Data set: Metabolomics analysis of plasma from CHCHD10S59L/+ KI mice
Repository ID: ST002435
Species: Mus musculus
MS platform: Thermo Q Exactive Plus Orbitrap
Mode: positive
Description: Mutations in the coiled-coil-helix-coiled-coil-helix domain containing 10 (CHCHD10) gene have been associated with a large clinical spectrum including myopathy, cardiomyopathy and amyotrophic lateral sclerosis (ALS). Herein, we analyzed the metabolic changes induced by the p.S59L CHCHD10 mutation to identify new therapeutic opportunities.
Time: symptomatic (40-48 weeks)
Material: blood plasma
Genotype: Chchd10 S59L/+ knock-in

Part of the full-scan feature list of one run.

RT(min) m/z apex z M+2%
5.27 174.149 5.4e5 1 -
5.28 173.093 1.2e6 - -
5.28 189.088 1.2e6 - -
5.28 305.135 1.2e6 1 -
5.28 180.087 8.3e5 - -
5.28 171.077 6.9e5 - -
5.28 319.151 6.7e5 1 -
5.28 188.129 6.2e5 1 -
5.28 335.146 4.8e5 - -
5.28 330.203 4.6e5 - -
5.28 112.051 4.2e5 - -
5.28 339.229 2.1e6 1 -
5.28 446.249 7.2e5 - -
5.28 323.146 4.9e5 - -
5.28 153.066 4.8e5 - -
5.28 467.189 4.7e5 - -
5.28 142.123 4.4e5 - -
5.28 302.197 4.3e5 - -
5.31 116.082 4.8e5 - -
5.31 61.041 9.0e5 - -
5.31 305.135 6.4e5 - -
5.32 446.249 7.2e5 - -
5.33 275.143 1.4e6 - -
5.33 102.118 3.9e5 - -
5.34 368.281 4.5e5 - -
5.35 86.061 6.1e5 - -
5.38 297.182 1.1e6 1 -
5.38 189.087 8.3e5 - -
5.38 173.093 7.9e5 - -
5.38 305.135 6.3e5 - -
5.38 171.077 4.7e5 - -
5.38 100.076 4.0e5 - -
5.39 272.136 6.8e5 1 -
5.40 189.087 2.3e6 1 -
5.40 173.093 2.1e6 - -
5.40 305.135 1.9e6 1 -
5.40 171.077 1.5e6 - -
5.40 180.087 1.2e6 - -
5.40 153.066 1.0e6 - -
5.40 319.151 9.3e5 1 -
5.40 330.203 6.9e5 - -
5.40 245.114 6.9e5 - -
5.40 112.051 6.9e5 - -
5.40 335.146 6.3e5 - -
5.40 231.098 5.3e5 - -
5.40 323.146 5.3e5 - -
5.40 143.082 5.2e5 - -
5.40 203.103 5.1e5 - -
5.40 219.098 4.5e5 - -
5.40 155.082 4.1e5 - -
5.40 351.141 4.0e5 - -
5.42 242.151 4.9e5 1 -
5.43 364.123 8.1e5 1 -
5.45 360.229 6.7e5 1 -
5.47 134.118 1.5e6 1 -
5.48 267.117 7.4e5 - -
5.49 192.124 4.2e5 - -
5.51 202.094 4.2e5 - -
5.55 321.218 1.6e6 - -
5.57 160.108 4.1e5 - -
5.58 86.097 6.5e5 1 -
5.59 170.118 2.6e6 1 -
5.59 344.281 8.3e5 1 -
5.59 192.160 7.4e5 1 -
5.59 233.187 5.2e5 - -
5.59 341.245 4.8e5 1 -
5.59 97.040 4.6e5 - -
5.59 300.193 4.4e5 1 -
5.60 319.151 8.7e5 1 -
5.61 335.146 5.7e5 1 -
5.61 467.189 4.6e5 1 -
5.62 74.061 1.1e6 - -
5.64 305.135 1.7e6 - -
5.64 120.081 4.9e5 - -
5.67 255.138 5.0e5 1 -
5.69 144.066 2.1e6 - -
5.71 173.093 2.9e6 1 -
5.71 171.077 2.7e6 - -
5.71 111.056 1.9e6 1 -
5.71 231.098 1.4e6 1 -
5.71 153.066 1.3e6 1 -
5.71 143.082 1.2e6 - -
5.71 330.203 1.2e6 1 -
5.71 203.103 1.1e6 1 -
5.71 180.087 1.1e6 1 -
5.71 245.114 1.1e6 1 -
5.71 113.072 8.0e5 - -
5.71 141.066 7.2e5 - -
5.71 261.109 6.7e5 - -
5.71 185.093 6.0e5 - -
5.71 201.087 6.0e5 - -
5.71 233.114 5.7e5 - -
5.71 217.083 5.5e5 - -
5.71 81.046 4.8e5 - -
5.71 159.077 4.4e5 - -
5.71 95.061 3.9e5 - -
5.71 339.141 1.2e6 - -
5.71 219.098 9.3e5 1 -
5.71 223.989 8.0e5 - -
5.71 494.813 7.9e5 1 -
5.71 337.125 7.0e5 - -
5.71 249.109 5.9e5 - -
5.71 351.141 5.6e5 - -
5.71 323.146 5.6e5 1 -
5.72 315.229 5.6e5 - -
5.72 170.118 2.6e6 1 -
5.72 325.250 1.2e6 1 -
5.72 188.129 8.3e5 1 -
5.72 144.983 8.2e5 - -
5.72 104.108 6.2e5 - -
5.72 233.187 4.6e5 - -
5.72 124.113 4.1e5 - -
5.73 215.176 5.7e5 1 -
5.74 471.797 5.9e5 1 -
5.74 470.813 4.4e5 - -
5.74 559.333 3.9e5 - -
5.74 125.071 7.2e5 - -
5.74 155.082 4.8e5 - -
5.74 210.161 4.2e5 - -
5.75 174.124 7.2e5 - -
5.77 98.097 1.8e6 1 -
5.77 287.234 2.3e6 1 -
5.79 363.229 4.2e5 - -
5.80 131.090 6.0e5 - -
5.81 149.101 8.1e5 - -
5.82 170.118 2.2e6 1 -
5.82 188.129 8.6e5 - -
5.82 112.076 6.7e5 - -
5.84 692.409 4.0e5 1 -
5.85 608.387 8.8e5 - -
5.86 335.197 9.4e5 1 -
5.86 456.334 4.4e5 1 -
5.87 120.081 9.5e5 - -
5.87 191.107 9.5e5 1 -
5.88 226.144 1.4e6 - -
5.89 577.413 5.5e5 1 -
5.89 158.118 5.3e5 - -
5.90 374.209 5.7e5 - -
5.90 61.041 8.2e5 - -
5.91 147.064 1.0e6 - -
5.91 143.073 7.2e5 - -
5.91 117.058 6.9e5 - -
5.91 119.069 5.2e5 - -
5.91 337.213 1.2e6 1 -
5.91 170.060 1.8e6 1 -
5.91 130.065 1.3e6 1 -
5.91 158.084 5.1e5 - -
5.92 132.081 2.5e6 1 -
5.92 209.093 1.5e6 1 -
5.92 115.055 6.0e5 1 -
5.92 192.065 5.4e5 1 -
5.92 142.065 5.0e5 - -
5.92 189.087 2.0e6 1 -
5.92 170.118 1.9e6 - -
5.92 171.077 1.8e6 1 8
5.92 173.093 1.6e6 1 10
5.92 330.203 1.3e6 1 -
5.92 111.056 1.2e6 - -
5.92 166.087 1.2e6 - -
5.92 120.081 1.1e6 - -
5.92 114.067 1.0e6 - -
5.92 153.066 9.2e5 - -
5.92 305.135 9.1e5 - -
5.92 231.098 8.1e5 - -
5.92 143.082 8.0e5 - -
5.92 157.076 7.9e5 - -
5.92 219.098 6.8e5 - -
5.92 245.114 6.5e5 - -
5.92 203.103 6.5e5 - -
5.92 337.125 6.1e5 - -
5.92 160.076 6.0e5 1 -
5.92 325.249 5.5e5 - -
5.92 323.145 4.9e5 - -
5.92 142.123 4.9e5 - -
5.92 249.109 4.6e5 - -
5.92 201.087 4.4e5 - -
5.92 113.071 4.4e5 - -
5.92 155.082 4.1e5 - -
5.92 366.276 4.0e5 - -
5.92 120.102 3.9e5 - -
5.93 243.054 6.8e5 1 -
5.93 86.061 6.6e5 - -
5.93 323.234 5.9e5 1 -
5.94 329.245 5.9e5 - -
5.94 114.092 7.0e5 - -
5.94 475.134 6.3e5 1 -
5.94 186.161 4.4e5 - -
5.95 316.249 5.1e5 1 -
5.95 362.243 4.6e5 1 -
5.95 114.067 5.9e5 - -
5.95 210.111 4.4e5 - -
5.96 317.049 4.4e5 1 -
5.96 385.037 1.0e6 1 -
5.97 211.069 2.3e6 - -
5.97 72.082 1.9e6 1 -
5.98 98.097 1.1e6 1 -
5.98 173.079 5.4e5 - -
5.99 475.366 6.5e5 1 -
5.99 217.105 4.5e5 - -
5.99 497.348 1.4e6 1 5
